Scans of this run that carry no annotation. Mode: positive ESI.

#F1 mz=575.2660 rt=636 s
Peak m/z	575.284	575.338	575.364	575.411
rel_int	100	1	1	40

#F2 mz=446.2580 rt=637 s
Peak m/z	73.086	180.003	207.078	219.170	275.179	318.270	323.279	323.292	348.275	348.288	364.261	364.276	385.380	405.236
rel_int	32	24	36	28	44	52	46	30	27	26	100	58	32	36

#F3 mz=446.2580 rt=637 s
Peak m/z	147.069	180.004	211.007	295.188	323.273	348.293	364.263	364.279	366.319	402.272	405.213	405.258	410.313	446.256
rel_int	17	21	16	33	19	53	33	100	26	17	20	17	16	16

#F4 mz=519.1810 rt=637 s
Peak m/z	177.110	188.167	235.866	263.143	309.134	348.923	350.037	397.145	438.163	447.367	479.324	483.307	484.387	502.320
rel_int	32	35	36	32	40	55	32	100	91	32	37	36	33	37

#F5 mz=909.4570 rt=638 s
Peak m/z	466.220	466.239	467.219	467.238	713.447	909.454
rel_int	100	34	22	7	5	86

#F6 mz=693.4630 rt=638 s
Peak m/z	175.040	184.071	192.110	306.254	315.271	374.408	379.210	431.924	482.198	484.129	576.282	611.071	620.485	676.492
rel_int	59	52	59	100	52	50	63	72	65	83	59	70	85	54

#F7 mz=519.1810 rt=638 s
Peak m/z	210.112	243.045	303.217	366.123	367.214	384.246	397.137	400.273	435.060	438.164	446.400	449.874	479.362	483.337
rel_int	33	97	31	32	38	58	99	45	39	100	32	31	30	32

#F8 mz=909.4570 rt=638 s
Peak m/z	466.222	467.227	602.468	909.455
rel_int	100	9	2	72

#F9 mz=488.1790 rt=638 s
Peak m/z	105.071	148.925	148.934	148.938	218.939	227.222	246.926	255.022	319.273	365.140	365.188	406.236	407.237	470.191
rel_int	18	100	50	20	27	25	40	20	18	16	15	45	18	85

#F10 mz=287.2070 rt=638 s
Peak m/z	84.093	87.030	110.108	143.976	147.091	194.121	207.129	215.175	231.120	244.125	245.149	258.143	270.052	273.151
rel_int	74	32	22	20	45	22	25	22	49	25	49	25	24	100

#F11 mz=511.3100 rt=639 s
Peak m/z	157.083	259.016	268.181	274.145	279.199	299.205	311.285	311.297	312.314	327.257	367.193	385.028	471.306	494.389
rel_int	33	52	36	33	86	33	46	100	47	46	46	47	78	47

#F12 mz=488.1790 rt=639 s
Peak m/z	120.068	148.926	174.954	191.109	239.165	246.935	246.946	264.126	347.048	361.201	365.165	396.251	406.235	470.193
rel_int	12	100	20	9	10	16	14	10	14	21	19	10	45	69

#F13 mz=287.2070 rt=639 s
Peak m/z	97.102	105.073	111.124	137.134	147.118	148.083	157.105	172.118	229.103	231.117	246.124	246.138	257.143	273.151
rel_int	100	52	33	35	31	40	60	32	47	48	51	54	39	66

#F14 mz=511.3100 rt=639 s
Peak m/z	133.089	150.094	183.917	234.178	237.235	240.921	266.185	307.224	312.303	323.904	397.363	466.207	471.264	483.909
rel_int	47	52	52	48	69	52	97	53	58	47	56	74	100	61

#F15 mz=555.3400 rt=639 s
Peak m/z	144.985	148.930	222.120	370.164	406.258	465.159	468.207	473.079	493.290	504.826	515.252	526.203	545.887	555.343
rel_int	6	8	13	10	7	7	10	7	8	9	11	6	5	100

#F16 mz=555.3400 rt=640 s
Peak m/z	115.080	117.098	133.084	233.281	349.221	355.122	366.984	409.226	444.297	448.220	475.345	488.194	520.452	538.355
rel_int	37	44	43	43	46	43	34	58	47	34	43	100	57	39

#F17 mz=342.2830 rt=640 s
Peak m/z	109.106	131.092	158.107	201.047	213.136	222.896	243.132	257.043	261.214	285.090	298.247	301.090	324.268	327.292
rel_int	41	55	100	35	40	36	54	36	40	60	81	40	53	37

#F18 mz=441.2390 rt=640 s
Peak m/z	123.044	124.049	137.057	137.068	182.057	213.199	217.068	224.102	225.121	273.077	274.084	282.975	287.133	360.156
rel_int	3	5	15	3	5	3	6	3	3	100	5	3	3	3

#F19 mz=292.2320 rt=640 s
Peak m/z	81.073	95.087	123.114	137.066	154.125	166.098	209.106	209.119	222.123	235.134	236.161	249.149	258.133	277.181
rel_int	62	39	32	39	34	56	33	39	41	100	58	57	44	43

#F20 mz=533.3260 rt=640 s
Peak m/z	121.063	152.056	198.147	262.059	275.104	289.163	387.251	406.419	412.206	434.175	434.960	450.969	451.122	474.328
rel_int	36	33	33	80	36	33	44	57	36	34	41	59	39	100

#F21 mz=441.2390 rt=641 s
Peak m/z	110.035	123.040	124.055	137.056	137.066	210.082	272.079	273.080	274.080	275.090
rel_int	4	4	10	12	8	6	4	100	6	3

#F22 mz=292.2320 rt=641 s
Peak m/z	67.056	109.099	135.115	221.123	223.149	235.139	249.147	249.169	252.172	262.162	263.160	263.169	264.149	277.192
rel_int	49	54	38	37	34	100	56	86	37	40	51	63	49	57

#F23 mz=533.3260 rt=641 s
Peak m/z	79.058	116.086	142.943	237.064	254.187	262.174	282.873	301.010	367.200	382.059	446.667	471.322	471.403	482.825
rel_int	86	28	28	31	27	57	28	40	27	39	100	28	58	29

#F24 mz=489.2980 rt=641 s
Peak m/z	147.099	157.123	180.073	202.085	269.150	348.154	361.180	366.186	372.177	382.197	404.278	446.243	450.099	451.240
rel_int	43	47	57	45	100	49	85	49	72	53	47	45	57	57

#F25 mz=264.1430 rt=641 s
Peak m/z	69.067	135.034	180.087	194.096	206.101	207.107	208.111	209.129	221.119	222.128	223.138	225.143	234.131	235.136
rel_int	10	8	18	16	12	29	100	34	17	35	11	8	14	25

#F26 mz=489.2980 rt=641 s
Peak m/z	135.122	184.082	199.081	207.073	234.847	272.009	344.189	362.176	367.821	448.206	448.266	448.303	449.282	472.309
rel_int	47	42	25	30	43	27	29	30	41	29	52	31	100	29

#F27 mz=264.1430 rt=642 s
Peak m/z	143.097	194.101	207.104	207.111	208.108	208.116	221.112	221.123	222.113	222.128	234.127	235.138	249.151	264.144
rel_int	20	15	53	18	41	100	19	15	13	34	14	48	13	29

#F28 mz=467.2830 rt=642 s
Peak m/z	57.036	89.063	133.087	189.056	215.015	260.128	344.840	358.233	385.185	387.246	426.200	427.022	458.396
rel_int	10	28	11	7	7	7	7	16	100	7	7	7	7

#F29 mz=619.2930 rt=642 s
Peak m/z	114.892	134.085	177.103	221.134	370.993	407.910	415.946	421.186	434.692	441.329	446.666	492.260	533.353	570.859
rel_int	60	51	44	64	53	58	73	58	56	44	89	64	100	56

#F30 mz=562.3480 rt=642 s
Peak m/z	164.942	256.100	332.830	352.199	429.787	439.168	440.893	468.350	476.923	520.504	531.017	535.169	545.375	562.341
rel_int	20	10	10	11	10	13	16	10	10	12	10	18	12	100

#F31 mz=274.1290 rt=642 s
Peak m/z	191.000	191.092	206.091	232.115	233.124	233.137	244.113	245.121	259.066	259.101	259.134	259.149	260.143	260.153
rel_int	9	11	8	8	10	15	13	12	9	15	100	15	8	14

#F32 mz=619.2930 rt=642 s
Peak m/z	123.117	227.042	261.178	317.261	333.920	398.244	401.348	433.712	475.055	492.289	499.298	509.236	577.399	578.434
rel_int	43	57	85	43	45	75	89	75	43	43	100	53	60	45

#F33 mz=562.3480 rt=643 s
Peak m/z	197.094	204.088	284.136	310.845	327.086	388.804	416.825	440.166	467.332	480.179	526.767	528.330	533.810	554.984
rel_int	52	34	45	34	39	36	35	34	39	69	34	50	100	41

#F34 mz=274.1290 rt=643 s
Peak m/z	135.128	171.909	172.112	191.097	195.085	218.103	219.114	231.106	244.117	245.131	246.140	259.137	260.154	274.125
rel_int	9	8	8	19	9	10	16	11	10	11	11	100	41	50

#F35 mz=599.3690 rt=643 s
Peak m/z	59.052	121.030	184.126	187.104	347.189	369.232	402.270	416.818	440.975	479.362	519.392	541.503	543.182	599.372
rel_int	7	13	6	6	10	7	6	16	7	5	6	6	7	100

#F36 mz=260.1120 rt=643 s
Peak m/z	114.949	118.928	133.046	136.932	162.094	163.062	177.069	203.180	230.091	230.110	245.118	245.132	246.125	258.052
rel_int	9	12	11	21	14	10	18	13	9	11	100	79	35	12

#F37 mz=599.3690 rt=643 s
Peak m/z	133.088	166.066	173.137	177.117	215.135	319.142	342.233	368.787	399.345	413.315	464.072	513.104	525.378	587.957
rel_int	100	49	77	79	53	100	56	60	58	56	51	49	56	56

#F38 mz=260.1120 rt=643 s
Peak m/z	94.021	118.922	121.026	188.058	215.091	216.079	218.077	231.085	232.108	242.217	245.121	246.137	258.123	260.116
rel_int	16	25	10	14	14	10	12	12	20	11	100	12	12	22

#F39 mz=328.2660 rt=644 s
Peak m/z	91.049	107.088	131.082	148.077	175.094	189.048	201.162	215.171	233.116	270.233	288.269	299.166	311.238	328.267
rel_int	5	7	5	16	6	5	12	7	5	6	10	5	5	100

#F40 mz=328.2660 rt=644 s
Peak m/z	81.076	96.092	98.992	119.090	133.101	190.121	242.202	245.233	267.134	270.215	277.062	289.237	289.290	328.269
rel_int	12	11	9	23	8	8	17	11	11	14	14	9	11	100

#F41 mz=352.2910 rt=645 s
Peak m/z	57.076	79.063	81.069	93.069	95.087	109.104	110.108	119.084	135.116	151.154	153.139	163.153	169.024	335.300
rel_int	11	18	57	10	100	94	11	13	23	15	11	17	20	16

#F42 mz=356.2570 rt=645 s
Peak m/z	145.955	167.959	171.883	179.047	179.091	211.150	254.140	255.866	256.874	265.197	315.292	316.234	320.221	339.215
rel_int	38	36	83	33	36	92	45	44	33	39	100	38	52	44

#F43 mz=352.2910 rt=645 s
Peak m/z	67.056	81.068	91.055	93.077	95.080	95.086	95.092	97.103	109.104	119.089	121.103	135.111	161.127	335.302
rel_int	38	33	16	17	21	41	30	17	100	24	18	18	17	24

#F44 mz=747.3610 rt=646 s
Peak m/z	177.115	184.066	265.176	385.159	385.183	386.184	397.934	492.319	577.382	664.933	665.934	702.106	737.526	747.371
rel_int	5	2	4	2	32	5	2	2	2	3	3	3	4	100

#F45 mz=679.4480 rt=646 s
Peak m/z	184.069	184.081	211.052	278.912	317.168	340.102	371.141	529.269	558.069	569.651	602.792	619.316	663.354	668.371
rel_int	100	54	49	58	77	49	51	77	65	49	91	56	49	74

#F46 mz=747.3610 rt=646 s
Peak m/z	184.071	385.182	398.240	436.275	441.992	447.317	565.358	599.777	625.617	660.815	706.330	707.405	713.461	747.372
rel_int	3	38	6	3	3	3	3	4	4	3	3	3	4	100

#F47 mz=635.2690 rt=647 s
Peak m/z	147.119	243.116	250.158	294.144	318.159	347.015	354.371	358.324	380.165	401.157	508.251	513.291	570.518	617.424
rel_int	44	44	49	81	56	58	60	49	46	51	46	100	46	51

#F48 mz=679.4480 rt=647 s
Peak m/z	133.084	151.076	184.071	321.130	333.140	386.183	392.240	470.175	475.307	527.240	557.084	594.536	630.338	643.430
rel_int	28	34	100	30	36	49	30	43	41	28	42	32	49	68

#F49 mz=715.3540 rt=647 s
Peak m/z	117.086	233.171	240.870	353.180	385.183	386.186	388.262	576.060	579.674	592.291	615.095	621.131	674.190	715.363
rel_int	6	5	4	4	44	8	6	5	5	5	11	6	7	100

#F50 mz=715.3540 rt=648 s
Peak m/z	298.018	353.145	353.174	354.174	385.176	385.192	386.165	505.133	521.374	626.392	684.875	697.440	703.091	715.359
rel_int	6	7	22	6	39	39	7	9	7	5	6	7	6	100

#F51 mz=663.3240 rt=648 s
Peak m/z	239.135	273.048	324.283	347.160	358.157	417.138	423.160	491.338	577.672	613.886	617.307	636.419	651.908	663.328
rel_int	3	4	2	2	2	2	2	3	4	2	3	2	3	100

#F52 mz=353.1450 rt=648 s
Peak m/z	122.108	135.118	151.074	189.010	189.021	189.031	211.155	220.099	265.104	271.100	279.160	312.278	313.265	336.332
rel_int	29	30	36	43	100	31	37	30	51	90	31	32	39	35

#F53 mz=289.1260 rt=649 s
Peak m/z	178.084	192.101	203.087	206.108	208.102	233.129	245.142	246.131	260.169	261.146	271.147	274.166	274.179	275.171
rel_int	66	34	34	35	36	37	100	43	44	40	39	46	84	39

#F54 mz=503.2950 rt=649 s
Peak m/z	117.062	151.071	259.118	317.096	353.192	379.156	380.164	380.180	381.168	386.185	455.847	457.929	467.305	467.804
rel_int	20	13	15	14	21	26	100	36	19	26	17	17	71	65

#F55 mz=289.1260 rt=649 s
Peak m/z	115.056	133.108	170.111	205.110	206.172	219.118	231.127	246.130	246.145	247.154	249.094	260.138	260.153	260.163
rel_int	30	46	45	34	39	39	38	45	57	100	36	63	64	54

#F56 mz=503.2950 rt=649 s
Peak m/z	194.131	341.202	376.235	379.158	379.177	380.164	381.147	381.161	385.161	385.180	463.274	467.312	467.348	467.812
rel_int	13	10	14	10	23	100	11	12	10	12	9	28	12	32

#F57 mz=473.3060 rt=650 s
Peak m/z	137.138	224.964	294.290	302.286	304.238	327.241	379.220	388.269	397.319	432.226	432.343	433.198	434.213	455.190
rel_int	93	58	65	65	60	65	65	100	85	53	75	55	55	75

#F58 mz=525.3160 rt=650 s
Peak m/z	183.055	210.134	231.064	239.148	379.178	380.272	385.175	401.122	401.144	444.141	444.159	455.185	473.287	489.328
rel_int	31	34	45	32	30	46	100	49	36	54	90	34	62	45

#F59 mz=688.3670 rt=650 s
Peak m/z	70.068	175.141	256.059	286.147	293.003	360.049	366.295	397.120	397.215	447.394	450.234	647.450	649.397	661.407
rel_int	61	77	42	46	96	42	100	49	53	53	47	56	53	47

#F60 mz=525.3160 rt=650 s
Peak m/z	89.063	124.097	233.060	385.180	385.196	385.326	426.311	426.371	438.241	439.183	444.153	463.158	485.169	485.274
rel_int	70	64	47	70	67	100	35	37	35	43	51	44	65	40

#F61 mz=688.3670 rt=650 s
Peak m/z	97.098	177.112	353.211	389.232	399.150	477.323	529.809	605.974	607.175	614.429	631.331	643.457	647.458	688.377
rel_int	3	3	3	4	4	3	3	4	3	3	5	3	6	100

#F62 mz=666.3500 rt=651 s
Peak m/z	161.068	200.204	238.141	244.125	247.109	269.185	295.152	385.181	397.358	398.091	411.249	549.069	573.259	666.355
rel_int	3	6	3	6	3	3	10	8	4	4	4	4	3	100

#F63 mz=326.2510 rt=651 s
Peak m/z	67.061	123.081	142.081	145.111	147.071	169.106	198.890	271.194	281.140	282.152	308.163	309.224	310.172	326.249
rel_int	16	16	16	31	16	43	31	26	24	29	30	31	22	100

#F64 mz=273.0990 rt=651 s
Peak m/z	137.100	183.051	215.088	216.185	229.108	230.107	230.119	245.104	245.128	258.102	258.124	259.107	259.135	259.150
rel_int	12	10	32	39	20	100	29	13	11	65	20	24	66	15

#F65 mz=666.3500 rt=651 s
Peak m/z	146.151	227.125	244.123	265.133	339.171	364.919	367.341	370.218	392.265	403.141	582.240	622.354	622.373	652.705
rel_int	35	40	33	45	40	40	33	100	47	35	38	40	50	43

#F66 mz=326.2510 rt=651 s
Peak m/z	70.062	153.066	225.071	226.081	228.177	240.103	253.112	268.212	281.185	285.201	308.247	310.082	310.178	326.254
rel_int	30	32	100	59	43	38	28	28	25	27	52	28	58	51

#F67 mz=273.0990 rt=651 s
Peak m/z	135.110	202.981	215.080	216.091	230.113	230.123	243.083	245.087	245.101	258.095	258.106	258.130	259.135	259.145
rel_int	16	18	20	35	81	46	25	19	18	15	64	41	100	23

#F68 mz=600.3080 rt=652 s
Peak m/z	165.090	229.047	336.229	355.139	382.200	385.164	428.226	430.265	431.241	477.295	478.173	478.187	479.255	560.294
rel_int	36	36	51	42	37	56	100	45	40	41	62	47	37	38

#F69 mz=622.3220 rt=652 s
Peak m/z	89.060	121.070	335.266	365.074	385.180	419.233	448.980	456.857	462.685	477.288	540.965	546.885	587.423	608.360
rel_int	85	51	62	74	55	100	57	81	81	53	57	53	55	70

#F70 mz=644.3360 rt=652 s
Peak m/z	97.069	327.083	331.172	363.168	375.208	376.203	398.702	459.279	563.290	588.705	592.323	596.262	599.209	627.314
rel_int	54	62	54	56	59	59	100	59	62	77	59	82	56	97

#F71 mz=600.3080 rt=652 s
Peak m/z	271.150	290.212	302.129	355.186	358.072	367.143	375.204	435.205	453.291	501.382	526.840	548.288	579.156	582.506
rel_int	69	77	74	69	69	66	77	66	100	83	80	94	69	74

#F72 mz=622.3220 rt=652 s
Peak m/z	133.088	385.179	386.183	395.197	402.279	463.329	479.242	488.476	537.270	548.341	595.140	605.309	610.691	611.164
rel_int	52	100	66	60	44	60	66	61	41	57	97	46	39	36

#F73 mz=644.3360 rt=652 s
Peak m/z	105.074	122.105	309.263	327.260	419.257	428.191	443.136	463.079	463.244	536.683	541.386	562.987	598.325	618.649
rel_int	66	76	98	81	100	61	68	95	63	68	66	61	68	63

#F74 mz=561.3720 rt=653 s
Peak m/z	208.061	361.255	385.164	391.842	392.145	397.130	434.233	436.307	438.173	439.156	475.286	479.176	479.937	531.401
rel_int	51	86	65	40	38	37	40	38	63	63	49	44	100	40

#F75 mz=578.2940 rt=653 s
Peak m/z	204.986	244.148	248.191	287.156	353.261	355.104	361.185	385.182	415.317	418.893	435.246	506.497	532.273	561.392
rel_int	60	84	86	100	62	48	60	72	58	64	54	48	72	50

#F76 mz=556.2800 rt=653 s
Peak m/z	101.076	133.084	185.121	206.046	209.124	230.150	295.070	297.169	380.242	385.171	444.225	451.211	454.729	482.314
rel_int	26	100	25	26	25	25	25	27	27	40	37	25	26	85

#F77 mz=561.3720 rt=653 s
Peak m/z	249.082	397.162	414.036	438.160	438.176	439.113	439.177	439.797	440.173	463.307	482.336	501.709	520.418	525.367
rel_int	72	41	67	56	100	46	47	50	61	48	75	45	56	43

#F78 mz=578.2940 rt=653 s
Peak m/z	99.050	173.095	325.124	327.822	397.330	415.323	504.341	507.263	516.174	519.746	537.251	560.456	567.424	568.669
rel_int	100	30	34	32	71	32	60	47	57	39	37	32	33	32

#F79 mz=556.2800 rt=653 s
Peak m/z	117.966	133.087	223.089	273.142	287.151	299.171	303.150	305.150	328.306	337.345	349.184	357.207	373.230	428.237
rel_int	18	100	20	19	49	46	20	22	29	20	19	19	36	21

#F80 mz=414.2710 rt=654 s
Peak m/z	83.046	83.051	89.063	133.087	148.064	225.838	259.094	316.215	373.105	373.166	373.235	373.270	396.424	414.266
rel_int	59	53	49	89	100	42	49	72	70	87	57	100	77	42

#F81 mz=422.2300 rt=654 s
Peak m/z	100.038	112.049	133.092	242.284	255.143	324.291	325.294	381.243	382.272	422.229
rel_int	8	2	2	11	2	100	18	4	3	2

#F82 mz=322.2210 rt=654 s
Peak m/z	95.087	123.123	133.104	154.063	161.137	175.148	200.198	200.207	237.115	238.123	238.149	273.268	277.116	281.050
rel_int	21	19	13	16	25	14	92	100	12	20	15	26	30	35

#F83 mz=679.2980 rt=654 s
Peak m/z	301.075	385.166	459.661	464.337	472.199	546.915	569.448	597.442	613.110	620.346	660.438	666.336	666.431	666.696
rel_int	87	54	79	90	100	62	67	51	56	69	54	77	51	69

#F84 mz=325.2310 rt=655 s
Peak m/z	100.041	109.102	120.084	123.120	155.147	170.995	187.075	205.197	213.159	215.888	216.151	284.102	285.105	307.211
rel_int	29	44	33	75	28	28	34	38	72	40	41	67	100	30

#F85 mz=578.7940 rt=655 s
Peak m/z	101.065	133.096	147.074	279.103	301.086	339.152	373.316	381.212	403.996	433.327	498.077	504.333	535.328	537.328
rel_int	75	50	54	54	100	52	54	90	98	91	59	84	52	66

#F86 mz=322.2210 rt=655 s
Peak m/z	102.097	122.979	137.060	163.147	165.167	200.201	210.130	265.029	281.050	282.053	282.269	282.280	282.291	304.211
rel_int	21	25	17	17	23	79	22	19	100	16	16	32	35	24

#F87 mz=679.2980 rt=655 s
Peak m/z	251.179	320.956	343.222	374.159	399.361	447.042	463.990	492.406	507.274	580.302	582.972	598.322	620.443	650.786
rel_int	100	95	56	51	54	54	59	67	79	85	56	69	74	56

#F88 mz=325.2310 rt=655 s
Peak m/z	97.105	114.087	123.128	135.115	137.129	191.183	208.208	209.121	214.131	247.076	307.235	308.228	308.251	325.229
rel_int	32	68	58	41	33	30	29	33	29	29	34	34	42	100

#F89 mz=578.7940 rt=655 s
Peak m/z	196.132	279.089	301.299	315.224	347.170	361.186	385.175	387.191	393.138	402.168	506.810	522.255	532.495	538.512
rel_int	53	47	49	100	56	70	93	53	47	56	47	51	47	81

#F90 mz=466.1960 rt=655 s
Peak m/z	224.945	385.178	422.233	423.234
rel_int	12	100	50	8

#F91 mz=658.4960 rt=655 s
Peak m/z	89.056	89.062	131.072	133.085	133.094	177.113	385.190	459.279	460.279	488.995	491.297	495.375	596.175	641.476
rel_int	12	22	12	100	65	82	14	91	18	13	16	15	12	20

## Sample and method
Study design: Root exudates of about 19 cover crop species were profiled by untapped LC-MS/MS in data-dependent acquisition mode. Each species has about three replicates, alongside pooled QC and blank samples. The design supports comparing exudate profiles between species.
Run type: blank
Study: CoverCrop RootExudates LCMS/MS DDA
